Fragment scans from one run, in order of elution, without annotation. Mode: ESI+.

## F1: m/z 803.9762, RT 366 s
25-100%: 184.071 219.173 220.178 603.537 604.527 782.562 783.568
5-25%: 185.071 604.514 604.542 745.570 782.587 783.549 783.612

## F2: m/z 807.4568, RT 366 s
25-100%: 184.073 185.076
5-25%: 125.000 804.971

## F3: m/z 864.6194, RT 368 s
25-100%: 806.568
5-25%: 184.073 723.535

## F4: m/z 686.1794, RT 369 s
25-100%: 355.070 371.101 686.181
5-25%: 223.063 266.999 281.051 297.082 299.061 373.080 429.088
0-5%: 341.018

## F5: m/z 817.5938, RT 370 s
25-100%: 759.571 817.600
5-25%: 184.073 628.536 758.565

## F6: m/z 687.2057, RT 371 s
25-100%: 281.052 282.053 355.071 356.073 371.103 372.103
5-25%: 207.034 223.063 224.066 225.044 267.002 268.001 297.083 298.084 299.063 300.064 341.017 373.080 374.085 429.090 430.090 670.157
0-5%: 342.019

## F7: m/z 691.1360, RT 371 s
25-100%: 549.487 691.145
5-25%: 184.073 358.066 550.488
0-5%: 357.070

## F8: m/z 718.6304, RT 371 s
25-100%: 184.074
5-25%: 185.077 700.583

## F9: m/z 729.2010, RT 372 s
25-100%: 184.072 587.512 729.212
5-25%: 59.063 185.080 587.493 588.502 680.479 717.571 718.594 720.572
0-5%: 60.070 557.518 718.568 720.525

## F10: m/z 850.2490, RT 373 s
25-100%: 341.019 355.071 371.103 429.090 445.121 815.214 850.249
5-25%: 223.064 267.000 281.052 297.084 299.063 359.029 415.037 503.108 519.139 577.125

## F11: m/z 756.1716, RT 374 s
25-100%: 184.072 264.274 734.563
5-25%: 185.076 696.449 735.566
0-5%: 185.068

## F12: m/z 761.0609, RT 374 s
25-100%: 184.073 185.076
5-25%: 186.078
0-5%: 125.000

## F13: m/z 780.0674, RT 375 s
25-100%: 184.074 721.556 758.568 759.569 760.575
5-25%: 185.075 624.506
0-5%: 597.486

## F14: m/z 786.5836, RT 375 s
25-100%: 645.483 786.582
5-25%: 184.074 601.517 623.505 743.460
0-5%: 164.009 185.076 186.077

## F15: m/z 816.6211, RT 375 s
25-100%: 758.568
5-25%: 184.074 816.617

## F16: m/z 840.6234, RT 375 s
25-100%: 782.568
5-25%: 184.073 655.556 699.533 840.616

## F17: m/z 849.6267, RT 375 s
25-100%: 355.067 371.102 429.089 445.118 589.555 782.570 815.205
5-25%: 184.072 223.063 267.009 281.052 297.084 299.059 339.288 340.999 341.020 389.099 430.075 503.101 519.140 575.482 791.548 791.571 791.590 791.635 800.525 815.247
0-5%: 209.025

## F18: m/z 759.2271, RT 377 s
25-100%: 184.074
0-5%: 125.000

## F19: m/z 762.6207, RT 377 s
25-100%: 184.074 577.515
5-25%: 185.077 186.076
0-5%: 760.140

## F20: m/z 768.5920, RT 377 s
25-100%: 184.074 599.500 625.509 626.512 627.518
5-25%: 313.275 624.506
0-5%: 709.469

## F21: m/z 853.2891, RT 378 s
25-100%: 355.071 356.071 357.069 358.069 371.102 372.102 373.100 374.098 430.088 431.087 432.086 446.120 447.119 448.118 818.212
5-25%: 223.063 281.051 282.053 283.049 299.076 341.018 342.017 343.017 344.019 429.086 445.120 505.108 506.112

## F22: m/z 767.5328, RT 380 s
25-100%: 626.515 767.539
5-25%: 184.073 624.503 625.509

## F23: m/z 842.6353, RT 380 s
25-100%: 784.584
5-25%: 184.074 701.540 842.634

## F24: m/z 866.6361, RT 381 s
25-100%: 808.585
5-25%: 184.074 866.635

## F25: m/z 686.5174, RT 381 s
25-100%: 311.258 355.071 371.098 376.263 686.509
5-25%: 223.061 225.050 266.995 281.053 297.078 297.242 299.060 341.019 429.093 523.475 545.494 545.511 669.147
0-5%: 278.283 285.006 297.091 299.247 325.266 373.079 427.297 429.119 450.304 579.109

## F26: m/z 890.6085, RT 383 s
25-100%: 613.554 705.580 832.581 890.599
5-25%: 184.073 873.581

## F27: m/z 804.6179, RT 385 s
25-100%: 746.568 804.606
5-25%: 184.073

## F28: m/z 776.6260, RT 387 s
25-100%: 591.532 718.569
5-25%: 184.072 635.537

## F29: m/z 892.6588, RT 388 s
25-100%: 834.598
5-25%: 184.075 707.599 794.656 832.527 892.659
0-5%: 792.655 793.594

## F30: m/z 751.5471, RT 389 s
25-100%: 184.074 579.533 734.568 751.546
5-25%: 610.525
0-5%: 185.074

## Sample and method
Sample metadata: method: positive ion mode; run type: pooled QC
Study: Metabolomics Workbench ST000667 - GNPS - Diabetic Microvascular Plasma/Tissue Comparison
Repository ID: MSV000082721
